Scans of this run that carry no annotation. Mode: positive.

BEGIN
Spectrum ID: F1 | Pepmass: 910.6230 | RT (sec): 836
mz  Abund [%]
222.077  6
371.750  6
387.288  6
495.875  12
625.368  7
678.787  21
731.842  6
738.554  8
775.058  7
794.973  6
809.410  6
816.725  9
839.570  13
910.627  100
END

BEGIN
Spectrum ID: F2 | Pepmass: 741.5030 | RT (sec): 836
mz  Abund [%]
157.127  57
276.198  48
281.039  57
328.308  100
412.194  43
429.299  65
476.245  43
497.434  43
570.387  41
622.402  39
670.204  91
715.465  61
717.129  50
728.311  52
END

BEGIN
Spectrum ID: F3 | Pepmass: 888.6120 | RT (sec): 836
mz  Abund [%]
227.203  38
263.191  100
400.368  38
613.448  35
631.402  38
686.284  75
693.102  37
739.867  35
END

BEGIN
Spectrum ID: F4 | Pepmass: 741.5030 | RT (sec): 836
mz  Abund [%]
100.114  3
177.035  4
265.163  4
337.152  4
356.789  5
361.213  4
364.292  3
461.317  4
469.390  3
471.848  3
564.466  6
615.607  4
633.409  3
659.927  3
667.427  3
705.520  4
714.464  4
729.770  3
737.502  3
741.503  100
END

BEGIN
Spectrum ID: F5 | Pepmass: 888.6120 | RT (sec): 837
mz  Abund [%]
173.149  20
196.146  100
341.274  22
355.066  20
439.289  22
504.329  19
558.493  29
585.325  19
718.599  30
763.569  19
790.577  23
871.709  22
END

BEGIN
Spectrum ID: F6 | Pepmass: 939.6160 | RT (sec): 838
mz  Abund [%]
481.480  1
660.846  2
664.506  1
676.457  2
694.721  1
728.599  2
770.587  1
773.738  1
858.902  1
922.610  1
939.605  100
END

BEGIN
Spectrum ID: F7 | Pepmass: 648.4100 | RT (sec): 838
mz  Abund [%]
115.077  49
141.123  32
147.075  25
173.159  49
174.147  29
281.093  28
294.180  25
319.189  26
320.077  39
347.153  26
428.135  30
450.971  53
453.233  33
469.150  29
469.419  24
475.376  49
481.197  42
481.234  63
537.248  24
537.276  100
593.333  37
595.475  30
605.553  62
630.572  24
637.028  24
646.707  24
END

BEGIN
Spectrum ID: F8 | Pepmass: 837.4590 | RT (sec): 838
mz  Abund [%]
168.110  3
221.150  2
382.274  2
536.455  6
547.884  3
558.216  3
564.088  2
564.474  2
566.342  2
642.044  2
686.480  5
717.653  3
746.814  2
827.143  2
828.840  2
837.467  100
END

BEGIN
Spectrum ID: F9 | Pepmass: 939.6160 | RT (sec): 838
mz  Abund [%]
471.275  1
566.707  1
580.303  1
619.421  1
687.564  1
704.892  1
743.166  1
892.607  1
894.867  1
923.351  1
927.499  1
939.603  100
END

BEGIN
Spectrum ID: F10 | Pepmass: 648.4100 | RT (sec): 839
mz  Abund [%]
101.093  31
119.088  45
173.146  36
173.151  100
267.195  38
268.023  31
291.163  40
358.279  52
481.204  38
537.266  64
537.284  52
605.185  33
606.397  31
END

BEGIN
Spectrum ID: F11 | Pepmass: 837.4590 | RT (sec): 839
mz  Abund [%]
157.122  4
221.076  3
231.155  4
283.046  4
305.911  4
312.263  5
357.057  3
429.110  4
564.471  5
568.290  4
584.435  3
729.152  3
738.539  3
837.471  100
END

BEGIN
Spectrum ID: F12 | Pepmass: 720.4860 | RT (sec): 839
mz  Abund [%]
133.086  3
223.096  3
259.120  3
268.094  3
291.208  2
311.144  2
636.990  3
656.971  2
665.043  3
674.470  4
698.482  2
698.999  5
720.491  100
END

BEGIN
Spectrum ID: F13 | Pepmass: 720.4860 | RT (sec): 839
mz  Abund [%]
115.076  6
168.994  9
212.111  8
281.841  6
353.259  7
353.280  13
397.266  7
437.254  7
440.333  6
453.541  6
582.950  6
659.559  6
720.485  100
END

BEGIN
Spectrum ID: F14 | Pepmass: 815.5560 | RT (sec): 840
mz  Abund [%]
551.778  1
696.525  1
722.656  1
735.546  1
815.559  100
END

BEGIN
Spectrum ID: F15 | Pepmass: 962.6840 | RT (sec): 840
mz  Abund [%]
100.046  5
146.047  7
166.131  7
209.124  5
231.196  8
233.163  7
233.241  10
325.275  6
325.288  29
360.259  6
377.274  8
395.276  6
405.444  6
413.290  30
414.296  7
429.082  5
483.332  8
489.359  5
575.355  6
917.757  6
921.407  8
922.985  6
944.046  6
962.680  100
END

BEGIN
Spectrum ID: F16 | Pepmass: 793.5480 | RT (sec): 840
mz  Abund [%]
81.035  31
101.102  42
101.120  100
151.085  56
224.129  44
238.176  36
282.236  32
380.738  36
406.760  34
449.339  58
530.438  32
550.444  36
564.357  31
580.371  37
592.656  78
600.378  36
634.428  31
703.831  34
713.644  41
713.931  31
747.406  51
762.582  39
END

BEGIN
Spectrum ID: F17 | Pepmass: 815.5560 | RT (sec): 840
mz  Abund [%]
197.109  1
452.330  1
518.422  1
647.462  1
693.147  1
786.509  1
815.559  100
END

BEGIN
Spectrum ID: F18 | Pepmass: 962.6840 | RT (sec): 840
mz  Abund [%]
116.112  17
233.170  7
270.202  12
290.719  7
308.109  10
326.268  7
326.280  8
343.290  8
413.288  24
415.052  7
416.311  9
597.436  12
705.682  9
719.561  10
744.726  12
952.644  10
962.694  100
END

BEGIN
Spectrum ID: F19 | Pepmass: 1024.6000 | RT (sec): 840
mz  Abund [%]
159.132  5
455.442  6
814.523  7
830.231  5
872.563  8
936.769  5
939.515  5
939.610  92
940.586  33
940.633  25
941.620  6
944.752  5
957.586  6
1024.594  100
END

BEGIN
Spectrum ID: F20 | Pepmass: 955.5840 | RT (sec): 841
mz  Abund [%]
111.052  5
527.357  5
634.521  4
639.421  5
675.555  13
676.486  5
765.515  13
787.409  5
893.542  5
914.171  4
914.680  5
928.561  6
955.576  100
END

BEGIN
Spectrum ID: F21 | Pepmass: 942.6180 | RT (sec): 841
mz  Abund [%]
438.366  6
547.339  5
628.880  4
827.048  5
855.622  4
911.501  16
942.621  100
END

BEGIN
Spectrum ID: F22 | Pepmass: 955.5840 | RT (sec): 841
mz  Abund [%]
149.139  4
220.065  3
233.172  3
280.177  3
333.089  3
356.745  3
365.786  6
445.823  4
496.429  3
505.352  4
531.904  3
720.495  3
794.063  4
840.568  3
874.965  4
910.528  4
955.573  100
END

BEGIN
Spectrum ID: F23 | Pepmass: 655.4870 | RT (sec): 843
mz  Abund [%]
93.068  55
113.063  50
131.109  81
270.099  98
403.249  60
415.372  100
502.423  67
548.348  83
555.290  62
607.533  55
623.463  62
END

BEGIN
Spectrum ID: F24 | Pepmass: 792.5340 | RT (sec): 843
mz  Abund [%]
77.023  8
345.262  6
403.327  5
478.162  5
515.492  5
523.463  13
538.491  6
693.294  7
709.909  5
728.543  5
756.492  8
792.525  100
END

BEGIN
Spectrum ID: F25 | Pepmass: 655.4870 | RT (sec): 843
mz  Abund [%]
151.082  70
203.142  67
377.208  67
403.282  67
438.158  93
617.475  81
621.399  100
END

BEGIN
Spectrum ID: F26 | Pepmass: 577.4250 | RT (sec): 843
mz  Abund [%]
95.085  14
212.157  13
233.033  16
271.226  10
311.255  12
475.279  11
533.481  11
577.420  100
END

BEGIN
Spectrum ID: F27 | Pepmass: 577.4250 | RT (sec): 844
mz  Abund [%]
138.096  49
189.128  65
195.141  54
234.080  65
253.116  49
291.151  49
319.192  51
321.065  70
355.080  100
370.281  59
442.071  65
523.454  51
533.339  68
541.391  65
544.280  49
END

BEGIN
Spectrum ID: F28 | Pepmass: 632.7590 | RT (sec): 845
mz  Abund [%]
115.079  91
245.220  97
251.176  53
315.209  100
324.676  59
369.159  76
482.310  76
530.936  68
543.479  53
550.967  59
554.360  53
585.502  56
592.385  53
622.446  53
END

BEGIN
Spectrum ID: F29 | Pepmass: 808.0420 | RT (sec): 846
mz  Abund [%]
227.180  5
283.205  9
333.276  5
376.045  6
423.312  5
549.794  6
561.446  5
585.413  11
589.548  5
608.376  5
624.476  5
696.368  5
719.647  6
751.381  6
781.520  5
808.036  100
END

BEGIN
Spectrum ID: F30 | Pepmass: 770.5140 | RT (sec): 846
mz  Abund [%]
107.094  7
167.113  7
175.135  9
357.338  7
380.266  7
498.659  7
671.411  5
707.999  5
735.549  5
770.526  100
END

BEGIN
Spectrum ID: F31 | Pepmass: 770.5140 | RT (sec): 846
mz  Abund [%]
315.056  17
335.175  20
517.850  29
646.530  15
690.563  15
730.362  16
735.147  23
752.755  16
770.503  100
END

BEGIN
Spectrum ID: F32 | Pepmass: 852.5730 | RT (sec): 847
mz  Abund [%]
99.081  5
175.125  5
233.174  7
267.838  6
272.271  5
283.055  5
291.212  5
313.742  6
317.187  5
321.242  11
349.260  5
355.079  14
358.071  5
371.094  6
407.306  5
430.090  7
431.101  5
669.953  5
680.222  5
765.526  10
778.906  5
807.819  8
817.512  5
852.568  100
END

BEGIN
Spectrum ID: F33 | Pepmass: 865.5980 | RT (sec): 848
mz  Abund [%]
233.157  40
283.262  42
411.432  40
488.386  50
543.783  100
569.461  44
609.598  42
669.488  81
776.949  40
782.938  58
831.659  40
END

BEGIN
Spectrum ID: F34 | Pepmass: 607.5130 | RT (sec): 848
mz  Abund [%]
228.209  98
283.274  100
323.306  48
324.294  57
336.128  50
525.951  82
535.318  41
551.339  55
579.361  41
END

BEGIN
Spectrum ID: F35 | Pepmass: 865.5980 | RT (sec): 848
mz  Abund [%]
100.107  33
283.261  34
368.108  51
445.266  30
498.370  30
548.422  34
621.844  30
661.607  31
680.473  57
706.518  100
744.601  30
776.510  38
784.702  33
821.442  48
END

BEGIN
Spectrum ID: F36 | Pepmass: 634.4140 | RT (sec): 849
mz  Abund [%]
124.083  38
169.060  100
175.130  35
259.151  56
429.421  26
505.345  31
507.420  28
561.308  49
575.387  28
607.336  28
617.576  32
END

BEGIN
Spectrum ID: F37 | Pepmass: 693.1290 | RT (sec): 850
mz  Abund [%]
132.096  64
187.110  43
219.120  53
265.165  40
365.254  40
402.327  100
450.816  45
474.277  66
479.300  38
640.924  38
645.596  53
647.290  57
658.487  53
688.464  38
END

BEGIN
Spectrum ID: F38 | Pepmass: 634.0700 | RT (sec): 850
mz  Abund [%]
192.119  62
205.101  59
274.148  51
367.233  64
405.337  54
414.715  46
445.901  85
606.931  56
607.349  100
END

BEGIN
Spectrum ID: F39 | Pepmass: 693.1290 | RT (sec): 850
mz  Abund [%]
309.281  77
425.369  77
429.182  61
439.365  58
470.960  58
523.470  77
610.940  58
682.263  100
END

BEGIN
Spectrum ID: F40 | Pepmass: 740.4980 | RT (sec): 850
mz  Abund [%]
124.082  5
137.096  5
165.092  11
193.157  16
221.154  6
221.162  5
222.164  6
240.058  5
259.116  6
278.188  6
284.867  6
298.025  5
309.266  5
363.186  18
364.178  18
419.212  7
419.236  100
419.258  29
420.236  5
436.409  6
459.242  10
466.337  5
467.300  7
475.282  16
475.303  45
476.299  10
476.316  11
477.303  5
658.925  7
662.905  5
669.960  7
740.502  13
END

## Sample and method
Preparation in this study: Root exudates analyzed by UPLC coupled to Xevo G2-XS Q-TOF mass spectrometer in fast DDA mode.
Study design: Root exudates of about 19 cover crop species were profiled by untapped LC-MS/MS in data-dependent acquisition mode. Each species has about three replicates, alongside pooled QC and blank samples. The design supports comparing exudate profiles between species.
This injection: run type: pooled QC
Project: CoverCrop RootExudates LCMS/MS DDA
